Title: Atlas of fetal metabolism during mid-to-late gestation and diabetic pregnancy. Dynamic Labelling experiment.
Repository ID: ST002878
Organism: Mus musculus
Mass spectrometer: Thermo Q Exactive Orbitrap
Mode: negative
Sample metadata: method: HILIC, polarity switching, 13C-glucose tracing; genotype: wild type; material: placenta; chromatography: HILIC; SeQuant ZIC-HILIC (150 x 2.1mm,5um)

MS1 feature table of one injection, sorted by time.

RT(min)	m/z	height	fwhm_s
25.54	243.0865	8.8e3	48
25.54	194.9818	8.6e3	106
25.60	587.7954	1.4e4	116
25.60	946.6610	1.2e4	99
25.60	142.9225	1.1e4	158
25.66	173.1170	1.3e4	240
25.71	187.1327	9.7e3	144
25.71	779.7270	9.4e3	55
25.71	151.0750	8.2e3	72
25.77	208.0414	9.2e3	86
25.77	145.0856	9.1e3	171
25.83	833.2767	1.4e4	144
25.83	116.9194	9.9e3	158
25.83	281.1498	8.9e3	27
25.88	234.1570	8.3e3	79
25.94	181.0857	8.3e3	24
26.00	673.7634	1.5e4	151
26.00	866.2620	1.1e4	120
26.05	696.7686	1.2e4	38
26.05	122.0314	1.0e4	199
26.05	873.7096	9.0e3	24
26.05	325.1550	8.8e3	17
26.11	813.2806	1.3e4	113
26.11	197.0807	1.0e4	182
26.17	508.8341	1.1e4	45
26.17	118.0495	1.0e4	86
26.17	484.8486	9.4e3	21
26.17	126.0546	9.2e3	38
26.23	224.0917	1.3e4	195
26.23	178.9327	1.2e4	89
26.23	155.0335	1.2e4	213
26.28	922.1975	1.3e4	31
26.28	139.0750	1.0e4	58
26.28	946.6615	9.4e3	31
26.28	105.0543	9.3e3	175
26.34	162.9518	1.8e4	61
26.34	905.6886	1.2e4	48
26.34	159.1013	1.0e4	24
26.34	251.1644	9.6e3	69
26.34	567.7992	9.2e3	62
